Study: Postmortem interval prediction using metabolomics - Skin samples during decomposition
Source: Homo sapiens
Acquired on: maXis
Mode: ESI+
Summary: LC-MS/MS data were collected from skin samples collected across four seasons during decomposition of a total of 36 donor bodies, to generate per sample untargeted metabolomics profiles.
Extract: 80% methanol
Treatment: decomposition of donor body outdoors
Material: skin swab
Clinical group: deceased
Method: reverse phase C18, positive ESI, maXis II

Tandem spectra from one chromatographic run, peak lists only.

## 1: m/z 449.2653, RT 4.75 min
# W (up to 5%)
86.0986, 257.1680, 258.1850, 324.1705, 334.2404, 413.2471, 431.3336
# M (5 to 25%)
121.0398, 172.1314, 178.1653, 275.1871, 307.2634, 430.2251, 431.2491, 432.2565, 447.2711, 447.3150
# S (over 25%)
449.2650

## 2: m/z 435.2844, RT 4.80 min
# M (5 to 25%)
124.0425, 125.0968, 137.0413, 189.1025, 230.1505, 261.1779, 279.2304, 281.1963, 281.2172, 407.2529, 415.2667, 416.2964, 416.3222, 417.2818, 417.3207, 433.1154, 433.2857
# S (over 25%)
435.2821

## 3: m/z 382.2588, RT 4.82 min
# M (5 to 25%)
127.1186, 137.1302, 161.1260, 176.1205, 187.1057, 235.2142, 239.0948, 250.1763, 251.1966, 380.3232
# S (over 25%)
102.0579, 130.0484, 148.0585, 195.0965, 362.2389, 380.2033, 380.2545, 382.2645

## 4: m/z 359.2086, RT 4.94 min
# M (5 to 25%)
97.0969, 105.0326, 107.0836, 151.1526, 171.0988, 181.1276, 208.1318, 277.2166, 344.1552, 357.2506
# S (over 25%)
125.0928, 153.0983, 163.0748, 189.1153, 197.1191, 341.1963, 342.2108, 357.2084

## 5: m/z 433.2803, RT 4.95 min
# W (up to 5%)
138.0540, 161.0874, 189.1086, 210.1294, 228.1373, 244.1495, 274.1643, 279.2357, 399.2376, 416.2682, 417.2694, 431.2637, 431.3211, 431.3517
# M (5 to 25%)
229.1429, 415.2742
# S (over 25%)
137.0464, 433.2800

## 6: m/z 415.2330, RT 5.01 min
# S (over 25%)
125.0951, 131.1250, 137.1052, 164.1146, 168.1040, 169.1272, 197.1413, 198.1760, 227.0586, 229.1467, 256.1560, 261.1411, 353.1903, 396.2802, 398.2294, 412.3505, 413.0680, 413.2986

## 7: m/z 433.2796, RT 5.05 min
# W (up to 5%)
138.0368, 138.0511, 173.1235, 179.1496, 192.1092, 210.1490, 229.1498, 235.1750, 277.2104, 279.2283, 297.2218, 418.2739, 431.2489
# M (5 to 25%)
121.0424, 141.1267, 417.2630
# S (over 25%)
137.0473, 433.2806

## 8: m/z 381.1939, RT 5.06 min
# S (over 25%)
97.1012, 107.0522, 139.0463, 153.0682, 166.1299, 195.1031, 198.2265, 210.1109, 253.1021, 299.2041, 318.2156, 328.2011, 334.2390, 346.2227, 363.2249, 379.2100, 379.2435, 379.3245

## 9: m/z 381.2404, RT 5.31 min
# M (5 to 25%)
98.9823, 113.0595, 151.1196, 192.1397, 193.1481, 219.1049, 265.2086, 266.2618, 334.2299, 339.2958, 363.1960, 363.2685, 364.2590, 365.3289, 366.2320, 379.2708
# S (over 25%)
265.2511, 379.2103

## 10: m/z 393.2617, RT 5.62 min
# M (5 to 25%)
189.1004, 206.1559, 209.1616, 224.1729, 250.1330, 260.1745, 262.1729, 276.1972, 277.2139, 295.2296, 303.2358, 305.2291, 358.2383, 373.9115, 376.2418, 391.2100, 391.2439
# S (over 25%)
393.2599

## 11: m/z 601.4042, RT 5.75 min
# W (up to 5%)
251.2046, 277.2172, 287.1472, 291.1388, 292.1886, 295.2213, 332.1679, 365.1410, 394.2680, 599.3727, 599.4014
# M (5 to 25%)
331.1938, 334.2050, 334.2602, 335.2143, 337.1035
# S (over 25%)
291.1920, 333.2018

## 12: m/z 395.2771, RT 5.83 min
# W (up to 5%)
96.0530, 102.0543, 155.0922, 165.1272, 198.1400, 200.1224, 213.1490, 224.2003, 225.1679, 239.1291, 266.2149, 277.2290, 295.2124, 303.2030, 348.2615, 393.2426, 393.3073
# S (over 25%)
395.2751

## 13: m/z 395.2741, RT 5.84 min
# W (up to 5%)
105.0471, 139.1096, 201.1701, 221.1798, 224.2037, 229.1566, 249.0490, 261.2213, 293.2216, 294.2002, 294.2212, 325.1689, 359.2828, 376.2679
# M (5 to 25%)
99.0833, 393.2424, 393.3105
# S (over 25%)
395.2743

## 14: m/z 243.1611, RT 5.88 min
# M (5 to 25%)
131.0840, 162.1401, 165.1635, 181.1115, 187.1307, 208.1383, 225.1015, 225.2175, 226.1593
# S (over 25%)
183.1730, 243.1578

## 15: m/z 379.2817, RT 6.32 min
# M (5 to 25%)
91.0529, 95.0877, 122.0347, 123.0833, 139.0551, 147.1186, 163.1020, 203.0990, 221.1002, 233.1475, 237.1040, 261.0324, 293.1320, 363.2467, 363.2980
# S (over 25%)
248.2115, 261.1071, 379.2863

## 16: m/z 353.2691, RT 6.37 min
# M (5 to 25%)
105.0672, 109.0648, 109.0998, 135.0513, 143.1057, 155.1038, 157.0849, 161.1189, 163.1473, 283.2453, 295.2077
# S (over 25%)
251.2389, 277.2165, 278.2248, 279.2287, 335.2622, 336.2582, 351.2119

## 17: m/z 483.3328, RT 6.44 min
# M (5 to 25%)
99.0817, 121.0613, 125.0924, 133.0817, 161.0992, 175.0965, 183.1353, 359.2042
# S (over 25%)
97.1020, 177.1201, 189.1125, 251.2412, 277.2162, 279.2328, 293.2099, 295.2213, 297.2427, 481.3239

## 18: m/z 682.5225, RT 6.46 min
# W (up to 5%)
102.0531, 239.2414, 279.2352, 295.2276, 297.2364, 337.1066, 388.2872, 679.4349, 680.4882
# M (5 to 25%)
130.0499, 148.0613, 365.1339, 387.2913
# S (over 25%)
386.2895

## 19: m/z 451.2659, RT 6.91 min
# W (up to 5%)
163.0733, 171.0618, 239.1540, 413.3057, 415.3127, 417.3074, 432.3196, 449.4156
# M (5 to 25%)
109.1024, 261.2237, 262.2190, 277.2173, 279.2412, 295.2273, 431.3078, 449.2614, 449.3176
# S (over 25%)
451.2675

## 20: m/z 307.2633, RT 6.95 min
# S (over 25%)
82.0767, 95.0729, 111.1170, 115.0022, 149.1335, 167.0765, 181.1946, 191.1467, 221.1964, 223.1481, 271.2494, 273.1837, 289.1646, 290.1838, 291.0699, 305.1637, 305.2450, 305.2678

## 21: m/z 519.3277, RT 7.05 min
# M (5 to 25%)
119.0797, 133.1039, 165.1278, 166.1586, 176.1534, 183.0979, 200.1378, 207.1031, 209.0807, 215.1402, 237.1412, 240.0932, 256.0825, 293.2552, 323.1840, 516.3513, 516.4007
# S (over 25%)
239.0888

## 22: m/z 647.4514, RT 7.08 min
# M (5 to 25%)
195.0987, 248.1300, 317.2113, 318.2109, 334.2116, 350.2128, 351.2170, 419.3136, 475.3401, 547.3580, 645.3597
# S (over 25%)
247.1315, 251.1293, 281.1346, 333.2019, 337.0949, 645.4263, 647.4450

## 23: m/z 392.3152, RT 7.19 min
# W (up to 5%)
95.0498, 100.1122, 119.0865, 151.1165, 159.1136, 161.0988, 166.1407, 175.1093, 177.1249, 178.1314, 179.1103, 292.2245, 294.2083, 351.2593, 390.3042
# M (5 to 25%)
275.2045, 293.2134
# S (over 25%)
392.3151

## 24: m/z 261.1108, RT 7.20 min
# W (up to 5%)
137.0679, 194.1385, 194.9548, 243.2238, 245.2084
# M (5 to 25%)
243.2027
# S (over 25%)
261.1109

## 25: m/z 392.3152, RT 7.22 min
# S (over 25%)
85.0686, 113.0890, 133.0893, 135.1142, 158.1067, 161.0915, 164.1171, 167.1103, 222.1746, 224.2327, 247.2217, 275.1894, 277.2015, 293.2124, 368.2443, 373.1218, 377.3164, 390.3105

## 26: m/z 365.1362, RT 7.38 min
# M (5 to 25%)
138.1370, 181.1211
# S (over 25%)
133.0991, 144.1479, 151.0945, 166.0943, 166.1238, 169.1384, 172.2085, 175.0503, 190.1704, 225.1367, 243.0964, 264.1959, 318.2925, 347.3192, 349.2352, 363.2844

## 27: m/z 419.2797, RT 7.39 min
# M (5 to 25%)
108.0894, 112.0694, 167.0587, 199.1479, 239.2447, 265.1758, 276.1653, 276.1966, 300.1978, 318.2283, 322.2485, 340.2842, 399.2897, 399.3219, 417.2974
# S (over 25%)
275.2033, 277.2151, 419.2771

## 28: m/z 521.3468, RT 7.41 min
# M (5 to 25%)
169.1033, 208.1319, 209.1557, 227.1571, 229.1467, 236.1185, 238.1068, 247.1361, 277.2155, 293.2267, 295.2283, 337.2772, 408.3166, 503.3926, 505.3286, 507.3640, 519.3372
# S (over 25%)
521.3479

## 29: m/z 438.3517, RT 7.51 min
# S (over 25%)
125.0999, 142.1257, 156.0885, 166.1202, 267.2453, 277.2231, 279.2421, 293.2016, 298.2380, 306.2487, 324.2146, 324.2555, 338.2745, 339.2625, 354.2622, 421.2485, 436.2195, 436.2985

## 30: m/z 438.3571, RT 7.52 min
# W (up to 5%)
320.2536, 325.2280, 403.3502
# M (5 to 25%)
95.0835, 163.1021, 166.1243, 194.1226, 279.2338, 293.2076, 296.2182, 306.2485, 325.2610, 338.2661, 354.2671, 420.3285, 421.3314
# S (over 25%)
324.2494, 438.3587

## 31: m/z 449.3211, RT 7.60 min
# M (5 to 25%)
93.0733, 260.1945, 263.2167, 277.2062, 278.2128, 295.2260, 304.2151, 319.2318, 328.2210, 407.2707, 413.2386, 430.3094, 446.3326
# S (over 25%)
169.0805, 292.2003, 303.2333, 447.3054, 449.3246

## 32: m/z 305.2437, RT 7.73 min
# W (up to 5%)
135.1210, 143.0667, 206.1937, 251.0924, 259.1669, 289.1866
# M (5 to 25%)
95.0499, 163.0788, 164.0855, 215.1101, 246.1287
# S (over 25%)
305.2409

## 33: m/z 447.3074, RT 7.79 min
# M (5 to 25%)
155.1040, 167.0680, 167.1088, 175.0965, 219.1922, 259.0381, 303.1769, 304.1862, 305.1753, 389.1736, 409.3348, 428.3744, 445.1853, 445.3618
# S (over 25%)
303.2346, 304.2279, 445.2330, 447.3088

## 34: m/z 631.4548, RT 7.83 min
# W (up to 5%)
279.2341, 287.1628, 317.1919, 336.2178, 369.0843
# M (5 to 25%)
109.1055, 317.2231, 318.2119, 319.2263, 333.2015, 335.2201, 337.2072, 351.2627, 628.3737, 628.4252, 629.3912, 629.4421
# S (over 25%)
631.4517

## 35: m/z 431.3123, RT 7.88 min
# M (5 to 25%)
95.0530, 111.0495, 135.0837, 161.1352, 177.0816, 215.1422, 217.1964, 292.2246, 293.2291, 317.2011, 318.2205, 412.2747, 413.3221, 415.3168, 416.3893, 429.3206
# S (over 25%)
297.2838, 431.3155

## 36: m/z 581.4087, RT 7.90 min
# M (5 to 25%)
161.1350, 195.0872, 244.1851, 251.2064, 261.1066, 301.2355, 307.1991, 564.3911, 565.4080, 579.3817, 579.4450
# S (over 25%)
277.2181, 299.1502, 339.2893, 340.3089, 563.3924, 579.4592, 581.4117

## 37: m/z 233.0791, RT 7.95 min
# M (5 to 25%)
233.0062, 233.1784
# S (over 25%)
233.0770

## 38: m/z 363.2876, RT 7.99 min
# W (up to 5%)
151.1150, 185.1301, 194.0964, 198.1411, 297.2444, 306.3179, 307.2479, 320.2835, 344.1819, 346.3163, 358.1635
# M (5 to 25%)
135.1212, 225.1460, 227.2006, 361.2839
# S (over 25%)
363.2828

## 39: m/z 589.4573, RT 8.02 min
# S (over 25%)
165.1662, 189.1637, 209.1610, 277.2162, 291.1974, 292.2039, 293.2134, 295.2307, 311.2167, 319.2251, 335.2224, 529.3083, 570.4529, 572.4279, 586.4498, 587.3600, 587.4171, 587.4442

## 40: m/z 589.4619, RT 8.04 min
# S (over 25%)
172.1163, 175.1470, 179.1423, 273.1911, 277.2036, 278.2152, 291.1645, 291.2073, 293.2057, 309.2231, 319.2211, 335.2184, 478.3911, 497.4276, 571.4727, 586.4115, 587.3627, 587.4292

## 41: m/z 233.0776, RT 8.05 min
# S (over 25%)
83.0887, 146.0645

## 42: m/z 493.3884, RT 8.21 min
# M (5 to 25%)
109.0982, 133.1080, 143.0746, 168.1395, 180.0947, 183.1058, 196.1342, 209.1084, 211.0934, 282.1678, 308.2739, 363.1601, 475.3446, 477.3560, 491.3654, 491.4031
# S (over 25%)
95.0852, 493.3835

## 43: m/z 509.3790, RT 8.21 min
# S (over 25%)
121.0923, 195.1217, 198.1534, 207.1771, 213.1462, 227.1154, 228.1567, 229.1371, 233.1970, 275.2079, 299.2563, 323.2914, 410.3308, 410.3619, 493.3845, 507.2985, 507.3693, 509.3864

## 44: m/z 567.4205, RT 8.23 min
# M (5 to 25%)
207.1346, 221.1344, 253.1544, 293.1985, 339.2812, 549.4042, 565.2966
# S (over 25%)
154.1184, 163.1081, 226.2068, 267.1568, 268.1388, 285.1702, 297.2399, 323.2552, 323.2953, 324.2945, 564.4117

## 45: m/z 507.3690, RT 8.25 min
# M (5 to 25%)
91.0467, 142.0868, 173.1150, 197.1621, 208.1604, 229.1406, 229.1763, 243.0993, 246.1529, 247.1787, 295.2638, 313.2658, 347.2415, 504.4068, 504.4533, 505.3528, 505.3778
# S (over 25%)
507.3690

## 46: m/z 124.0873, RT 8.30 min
# W (up to 5%)
124.1809
# M (5 to 25%)
124.4761
# S (over 25%)
124.0806

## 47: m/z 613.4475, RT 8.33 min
# W (up to 5%)
161.0892, 261.2238, 279.2206
# M (5 to 25%)
173.1141, 195.1301, 209.1579, 241.2028, 263.2281, 296.2265, 297.2498, 317.2094, 318.2200, 319.2260, 321.2381, 334.1866, 611.3604, 611.4286
# S (over 25%)
613.4442

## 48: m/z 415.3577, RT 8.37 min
# S (over 25%)
93.0653, 188.1338, 199.1433, 211.1478, 239.1811, 248.1818, 283.2308, 287.1518, 353.3172, 368.3760, 381.3370, 384.3275, 396.3649, 397.2951, 400.3758, 413.2857, 413.3170, 413.3574

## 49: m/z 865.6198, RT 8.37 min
# M (5 to 25%)
101.0944, 169.1245, 219.1380, 236.1118, 251.1655, 265.2617, 291.1538, 292.2444, 293.2220, 295.2048, 504.2381, 587.4619, 861.6829, 862.6173, 863.5691, 863.6058, 863.6404
# S (over 25%)
865.6166

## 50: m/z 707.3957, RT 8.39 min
# W (up to 5%)
102.0584, 234.1245, 277.2169, 291.2070, 366.1426, 377.1965, 428.3091, 577.2653, 633.3363
# M (5 to 25%)
337.0818, 365.1374, 578.2661, 651.3285, 652.3250, 704.4722, 704.5135, 705.4967
# S (over 25%)
707.3903

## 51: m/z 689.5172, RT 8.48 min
# M (5 to 25%)
83.0454, 198.0474, 213.1982, 223.1377, 253.2041, 265.1418, 277.2122, 279.1608, 281.2136, 377.2316, 407.3141, 514.3570, 561.3719, 686.4673, 686.5455, 687.4095
# S (over 25%)
687.4844, 689.5108

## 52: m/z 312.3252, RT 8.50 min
# W (up to 5%)
81.0708, 99.0703, 101.1141, 123.1197, 159.1193, 169.1287, 181.1176, 182.1994, 211.2304, 275.1961, 277.2187, 293.2787, 294.1871, 295.2305, 310.2468
# M (5 to 25%)
293.2204, 310.3126
# S (over 25%)
312.3251

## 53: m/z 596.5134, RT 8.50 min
# M (5 to 25%)
177.1051, 183.1365, 265.2542
# S (over 25%)
133.0851, 149.1224, 263.2266, 267.1549, 277.2099, 279.2282, 295.2056, 295.2349, 297.2407, 298.2452, 319.2293, 423.3666, 579.4781, 580.4909, 594.4679

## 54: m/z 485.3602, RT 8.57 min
# M (5 to 25%)
87.0238, 107.0886, 114.0565, 125.0965, 126.1031, 143.1020, 205.1279, 227.1623, 254.2420, 465.3796, 483.3216, 483.3785
# S (over 25%)
201.1505, 202.1539, 323.2567, 323.2942, 324.2954, 485.3656

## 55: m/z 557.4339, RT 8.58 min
# S (over 25%)
87.9977, 135.0534, 143.1049, 158.0868, 166.1329, 173.0778, 173.1461, 193.0843, 276.2511, 279.2421, 287.2101, 296.2181, 433.2258, 456.3399, 485.2979, 538.3233, 554.4071, 554.4390

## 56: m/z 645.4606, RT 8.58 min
# M (5 to 25%)
142.1274, 172.1037, 227.1572, 257.1188, 347.2191, 362.2047, 362.2524, 383.2547, 625.4854
# S (over 25%)
133.0738, 195.0914, 221.1475, 241.1626, 339.2899, 349.2357, 365.2786, 643.4721, 643.5233

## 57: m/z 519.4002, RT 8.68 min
# S (over 25%)
123.1111, 125.0842, 163.9103, 175.1350, 189.1073, 222.1275, 229.1237, 230.1418, 233.1188, 239.1205, 239.1650, 247.2045, 291.2030, 319.2173, 337.3147, 405.3345, 517.3764, 517.4009

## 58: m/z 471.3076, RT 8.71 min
# M (5 to 25%)
128.1189, 179.1493, 196.1678, 213.1267, 263.2435, 265.2574, 269.2601, 297.2755, 298.2762, 326.3020, 327.2440, 357.2319, 393.3587, 406.2251, 468.4011, 469.2782
# S (over 25%)
469.3852, 471.3047

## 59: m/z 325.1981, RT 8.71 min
# M (5 to 25%)
105.0598, 113.1348, 119.0887, 151.0756, 209.1463, 210.0934, 217.1418, 227.1594, 242.1333, 257.2290, 259.7357, 295.2897, 306.2407, 308.2114, 323.3873, 323.6758
# S (over 25%)
323.2862, 325.2023

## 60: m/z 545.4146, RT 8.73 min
# W (up to 5%)
159.0901, 189.1130, 197.0706, 198.1221, 207.0990, 263.1640, 282.2247, 291.1654, 294.2198, 309.2053, 321.1164, 334.3304, 543.3671
# M (5 to 25%)
264.1868, 292.1967, 319.2317
# S (over 25%)
291.1976, 545.4124
